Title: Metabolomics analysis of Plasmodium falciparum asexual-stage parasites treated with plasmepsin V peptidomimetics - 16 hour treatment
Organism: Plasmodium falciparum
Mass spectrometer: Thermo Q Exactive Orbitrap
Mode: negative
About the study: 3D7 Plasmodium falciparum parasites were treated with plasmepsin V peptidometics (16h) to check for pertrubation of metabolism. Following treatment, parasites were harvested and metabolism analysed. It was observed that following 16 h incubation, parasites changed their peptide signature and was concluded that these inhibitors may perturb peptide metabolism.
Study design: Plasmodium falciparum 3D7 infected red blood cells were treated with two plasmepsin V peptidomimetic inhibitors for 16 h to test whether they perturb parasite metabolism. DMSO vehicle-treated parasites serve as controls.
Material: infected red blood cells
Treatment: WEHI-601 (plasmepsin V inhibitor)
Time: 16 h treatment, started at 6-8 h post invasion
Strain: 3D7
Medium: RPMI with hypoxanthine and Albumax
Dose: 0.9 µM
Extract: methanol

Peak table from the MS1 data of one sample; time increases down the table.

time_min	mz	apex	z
10.57	692.433	3.4e5	-
10.60	221.082	9.6e4	-
10.63	94.981	2.5e5	-
10.63	366.041	2.4e5	-
10.63	136.999	2.2e5	-
10.65	541.136	2.1e5	-
10.65	367.034	8.3e4	-
10.67	731.084	1.8e5	-
10.67	969.185	1.7e5	-
10.67	885.200	1.6e5	-
10.68	709.101	2.3e5	1
10.70	239.140	9.2e4	-
10.71	533.002	2.0e5	-
10.71	815.066	1.1e5	-
10.71	753.068	9.7e4	-
10.71	837.048	7.5e4	-
10.73	554.985	3.1e5	1
10.73	144.030	1.4e5	-
10.73	647.101	1.3e5	-
10.73	96.988	9.0e4	-
10.73	921.028	6.7e4	-
10.74	576.966	3.1e5	-
10.74	136.040	2.2e5	-
10.74	660.950	1.9e5	-
10.74	147.049	6.7e4	-
10.74	788.897	5.8e4	-
10.74	233.103	5.7e4	-
10.76	487.306	2.7e5	1
10.76	510.993	1.7e5	-
10.76	145.984	9.2e4	-
10.76	262.028	8.8e4	-
10.76	638.967	8.2e4	-
10.76	203.067	7.0e4	-
10.76	482.117	7.0e4	-
10.76	126.020	5.9e4	-
10.76	766.915	5.9e4	-
10.76	672.065	5.8e4	-
10.76	566.100	5.6e4	-
10.76	390.168	5.6e4	-
10.76	130.101	5.5e4	-
10.77	284.037	1.1e5	-
10.77	306.018	7.0e4	-
10.77	130.077	6.9e4	-
10.77	435.935	6.7e4	-
10.79	455.932	1.2e5	-
10.79	240.047	1.2e5	-
10.79	346.011	1.1e5	-
10.79	488.917	1.1e5	-
10.79	512.474	6.2e4	-
10.81	682.933	9.2e4	-
10.81	324.029	7.1e4	-
10.81	532.470	5.4e4	-
10.82	119.035	1.4e5	-
10.82	411.983	1.4e5	-
10.82	390.001	8.2e4	-
10.82	495.965	7.0e4	-
10.82	101.989	5.8e4	-
10.84	288.157	3.4e5	1
10.84	447.981	8.1e4	-
10.84	593.937	7.9e4	-
10.84	130.095	7.6e4	-
10.84	765.875	5.7e4	-
10.85	170.080	3.1e5	1
10.85	215.065	2.4e5	-
10.85	553.945	1.4e5	-
10.85	247.166	8.2e4	-
10.85	473.983	7.5e4	-
10.85	517.947	7.3e4	-
10.85	391.438	6.8e4	-
10.85	130.104	6.7e4	-
10.87	283.164	1.8e5	1
10.87	659.910	8.7e4	-
10.87	130.078	7.1e4	-
10.87	623.912	6.9e4	-
10.87	171.139	5.4e4	-
10.88	214.070	2.6e5	-
10.88	487.973	1.1e5	-
10.88	473.311	9.5e4	1
10.88	96.988	7.7e4	-
10.90	382.173	2.6e5	-
10.90	228.956	7.9e4	-
10.90	207.945	7.8e4	-
10.92	272.922	2.4e5	-
10.92	313.908	6.7e4	-
10.92	444.421	5.7e4	-
10.92	305.081	5.6e4	-
10.93	325.185	7.4e4	-
10.95	145.971	1.3e5	-
10.96	383.176	6.0e4	-
10.96	116.935	5.7e4	-
10.98	101.981	1.8e5	-
10.98	453.851	7.9e4	-
10.98	379.882	6.6e4	-
11.00	546.823	3.4e5	-
11.00	268.924	2.4e5	-
11.00	738.759	8.0e4	-
11.00	401.370	8.0e4	-
11.00	771.745	6.9e4	-
11.00	654.789	6.1e4	-
11.01	930.691	2.9e5	1
11.01	579.812	1.1e5	1
11.01	632.796	7.6e4	-
11.01	685.779	7.2e4	-
11.01	825.730	6.5e4	1
11.01	791.743	5.5e4	-
11.03	718.762	3.1e5	-
11.03	1014.675	1.1e5	1
11.03	802.745	8.9e4	-
11.03	368.383	7.0e4	-
11.03	143.916	5.9e4	-
11.05	652.788	1.7e5	-
11.05	389.877	1.2e5	-
11.05	908.710	1.1e5	-
11.05	348.388	1.1e5	-
11.06	378.886	2.3e5	-
11.06	559.815	1.3e5	-
11.06	1036.655	9.1e4	-
11.06	314.900	8.8e4	-
11.06	758.755	8.0e4	-
11.06	568.834	7.0e4	-
11.08	233.021	1.4e5	-
11.08	665.779	1.0e5	-
11.08	187.098	8.2e4	-
11.08	431.868	6.0e4	-
11.08	1098.656	5.5e4	-
11.09	590.815	9.3e4	-
11.09	295.907	7.7e4	-
11.13	171.066	9.0e4	-
11.13	229.935	7.2e4	-
11.13	400.416	6.5e4	-
11.13	233.078	6.1e4	-
11.16	677.867	9.9e4	-
11.16	179.056	9.3e4	-
11.16	399.965	8.2e4	-
11.16	611.895	6.9e4	-
11.16	784.151	6.3e4	-
11.16	453.399	5.4e4	-
11.17	186.114	8.4e4	-
11.17	359.972	6.2e4	-
11.19	505.929	1.4e5	-
11.19	248.114	1.0e5	-
11.19	437.168	6.1e4	-
11.21	319.077	2.7e5	-
11.22	465.937	1.6e5	-
11.22	571.901	1.4e5	1
11.25	265.057	1.3e5	1
11.25	124.991	1.3e5	-
11.27	648.922	6.1e4	1
11.29	225.065	3.5e5	1
11.29	476.985	8.4e4	-
11.30	371.021	9.4e4	-
11.30	167.035	6.2e4	-
11.32	363.120	9.0e4	1
11.34	331.029	1.3e5	1
11.34	418.931	1.2e5	-
11.34	542.957	1.1e5	1
11.34	685.779	6.9e4	-
11.35	157.026	2.3e5	1
11.35	232.083	2.2e5	-
11.35	436.993	1.3e5	1
11.35	385.945	1.1e5	-
11.35	365.949	9.9e4	-
11.35	471.913	8.4e4	-
11.35	113.036	5.5e4	-
11.37	438.927	8.7e4	-
11.40	335.900	8.2e4	-
11.40	143.916	6.0e4	-
11.40	348.889	5.8e4	-
11.43	116.929	2.1e5	-
11.43	450.842	9.9e4	-
11.43	336.898	7.8e4	-
11.45	453.850	6.0e4	-
11.47	170.997	8.7e4	-
11.48	332.147	9.8e4	-
11.48	168.050	9.4e4	-
11.48	224.166	7.8e4	-
11.51	503.824	6.4e4	-
11.53	209.067	7.9e4	-
11.55	215.104	3.2e5	-
11.55	462.869	7.2e4	-
11.56	364.874	1.6e5	-
11.58	589.912	6.8e4	-
11.60	196.109	1.4e5	-
11.60	163.061	1.3e5	-
11.61	169.098	8.7e4	-
11.61	137.036	5.9e4	-
11.63	311.892	1.8e5	-
11.63	417.856	1.2e5	-
11.64	356.904	1.2e5	-
11.64	434.843	1.2e5	-
11.66	344.878	2.0e5	-
11.66	440.887	1.1e5	-
11.68	417.975	8.1e4	-
11.68	611.957	5.5e4	-
11.71	291.895	2.3e5	-
11.71	258.909	8.7e4	-
11.71	483.947	7.1e4	-
11.73	397.860	1.4e5	-
11.74	238.913	1.1e5	-
11.74	350.103	8.6e4	-
11.76	500.816	1.1e5	-
11.79	119.035	3.3e5	-
11.79	220.083	3.3e5	-
11.79	100.040	1.3e5	-
11.79	175.072	6.4e4	-
11.84	143.916	6.7e4	-
11.86	182.044	6.4e4	-
11.87	394.851	1.7e5	-
11.87	377.983	1.2e5	1
11.87	225.100	6.8e4	-
11.87	105.936	6.4e4	-
11.87	122.976	5.5e4	-
11.89	128.072	2.0e5	1
11.92	445.965	6.2e4	-
11.94	191.056	1.4e5	-
11.94	340.001	7.3e4	-
11.94	96.970	5.9e4	-
11.95	167.058	1.1e5	-
11.95	283.079	8.4e4	-
11.95	416.842	7.0e4	-
11.95	288.886	6.9e4	-
11.97	211.084	7.6e4	-
12.00	253.087	1.5e5	1
12.02	105.019	1.2e5	-
12.02	254.067	1.0e5	1
12.02	223.107	5.5e4	-
12.05	337.162	1.1e5	1
12.05	200.054	9.2e4	-
12.05	256.059	7.0e4	-
12.05	539.929	6.7e4	-
12.07	201.125	2.5e5	1
12.07	255.133	1.1e5	-
12.07	156.064	9.3e4	-
12.07	473.957	6.1e4	-
12.07	157.051	6.1e4	-
12.08	87.009	3.2e5	-
12.11	312.011	1.8e5	-
12.11	398.131	1.4e5	-
12.11	129.019	1.1e5	-
12.16	245.114	1.6e5	1
12.18	199.023	1.6e5	-
12.18	115.004	8.3e4	-
12.18	205.083	6.5e4	-
12.20	253.117	6.5e4	-
12.20	643.878	5.6e4	-
12.21	165.040	2.2e5	-
12.21	630.381	5.5e4	-
12.23	569.265	1.5e5	-
12.23	537.913	1.0e5	-
12.24	224.056	1.8e5	1
12.26	209.067	8.2e4	-
12.26	577.905	5.8e4	-
12.28	471.941	1.0e5	1
12.28	531.896	7.3e4	-
12.29	139.040	7.6e4	-
12.29	179.045	6.6e4	-
12.29	335.146	5.7e4	-
12.31	365.977	1.8e5	1
12.31	431.949	1.8e5	1
12.31	290.029	1.2e5	-
12.31	260.013	1.0e5	-
12.32	251.101	1.6e5	1
12.32	566.393	8.0e4	1
12.32	570.267	6.5e4	-
12.32	409.968	5.7e4	-
12.34	325.985	2.5e5	1
12.34	629.378	1.5e5	-
12.36	453.335	1.7e5	-
12.36	425.932	1.2e5	-
12.36	253.996	5.6e4	-
12.37	359.960	1.5e5	-
12.37	319.968	1.0e5	-
12.37	154.049	9.8e4	-
12.37	465.924	8.5e4	-
12.37	198.038	7.9e4	-
12.39	128.035	7.2e4	-
12.39	575.312	5.7e4	-
12.42	222.039	8.4e4	-
12.42	272.018	5.9e4	-
12.44	206.047	1.9e5	1
12.45	442.195	6.1e4	1
12.49	306.897	8.5e4	-
12.50	310.878	7.9e4	-
12.52	328.879	2.0e5	-
12.52	262.907	1.6e5	-
12.52	250.037	1.5e5	-
12.52	291.895	5.9e4	-
12.54	260.114	1.6e5	1
12.54	288.885	6.8e4	-
12.55	111.020	1.5e5	-
12.55	117.019	5.5e4	-
12.58	246.981	1.5e5	-
12.60	342.075	1.6e5	1
12.60	312.953	9.6e4	-
12.60	275.068	8.4e4	-
12.63	224.999	1.5e5	-
12.63	572.080	1.0e5	1
12.63	220.119	7.2e4	-
12.63	364.057	6.8e4	-
12.63	158.119	5.7e4	-
12.65	587.367	1.1e5	1
12.67	141.017	1.0e5	-
12.67	206.103	5.7e4	-
12.70	101.024	3.4e5	1
12.70	245.043	2.5e5	1
12.70	472.089	1.2e5	1
12.70	185.007	1.0e5	-
12.70	212.057	5.7e4	-
12.71	363.154	1.5e5	1
12.71	151.061	1.1e5	-
12.71	347.159	6.8e4	-
12.71	144.103	6.1e4	-
12.71	160.098	5.8e4	-
12.71	325.179	5.8e4	-
12.75	341.172	2.1e5	1
12.75	326.062	9.0e4	-
12.76	243.045	7.5e4	-
12.76	544.228	7.0e4	1
12.76	119.050	6.4e4	-
12.78	199.001	1.1e5	-
12.79	391.155	2.0e5	1
12.81	149.046	1.5e5	-
12.81	341.989	1.4e5	-
12.81	382.112	9.8e4	-
12.81	96.970	7.9e4	-
12.81	467.079	7.2e4	-
12.81	193.072	6.7e4	-
12.81	399.094	5.8e4	-
12.83	405.104	3.2e5	1
12.83	632.402	2.2e5	1
12.83	301.996	1.8e5	-
12.83	427.086	1.4e5	1
12.83	858.573	8.1e4	1
12.84	348.006	1.9e5	-
12.84	161.046	1.5e5	-
12.84	413.137	1.2e5	-
12.84	421.073	8.7e4	1
12.84	617.356	6.6e4	-
12.84	527.034	6.2e4	-
12.84	461.062	5.7e4	-
12.86	631.394	2.4e5	-
12.86	236.024	1.7e5	-
12.86	218.023	1.2e5	1
12.86	258.015	1.1e5	-
12.86	533.050	5.7e4	-
12.86	404.094	5.6e4	-
12.88	201.038	2.4e5	-
12.88	407.961	9.2e4	1
12.88	316.115	6.3e4	-
12.89	181.061	9.9e4	-
12.91	323.987	1.1e5	-
12.91	413.977	1.0e5	-
12.91	241.031	7.4e4	-
12.92	368.077	1.3e5	1
12.92	447.953	6.8e4	-
12.99	211.001	3.4e5	1
12.99	232.983	5.6e4	-
13.00	328.879	1.3e5	-
13.00	334.897	7.6e4	-
13.00	364.119	6.4e4	-
13.02	394.851	6.9e4	-
13.04	288.886	5.7e4	-
13.05	306.897	7.2e4	-
13.07	310.878	1.0e5	-
13.07	325.116	8.1e4	-
13.07	176.057	6.7e4	-
13.09	350.870	5.5e4	-
13.10	288.120	1.7e5	1
13.10	236.078	1.5e5	-
13.10	418.035	6.0e4	-
13.12	263.077	5.5e4	-
13.14	90.971	2.3e5	-
13.14	281.088	1.0e5	-
13.14	359.120	6.0e4	-
13.15	312.070	3.0e5	1
13.15	382.136	1.1e5	1
13.15	334.052	1.0e5	-
13.19	227.079	1.1e5	-
13.19	256.890	6.8e4	-
13.19	410.825	6.0e4	-
13.20	328.044	5.6e4	-
13.22	244.906	2.0e5	-
13.22	166.044	8.3e4	1
13.25	352.082	8.1e4	-
13.27	344.853	9.8e4	-
13.30	238.889	2.2e5	-
13.30	278.882	5.7e4	-
13.32	244.167	8.1e4	-
13.32	89.024	7.6e4	-
13.32	333.050	6.1e4	-
13.33	138.942	2.3e5	-
13.33	182.931	9.5e4	-
13.33	326.852	7.5e4	-
13.33	156.952	7.2e4	-
13.33	266.011	6.4e4	-
13.35	143.035	1.7e5	1
13.35	200.942	1.2e5	-
13.35	260.880	1.2e5	-
13.35	351.060	6.5e4	-
13.37	253.093	3.4e5	1
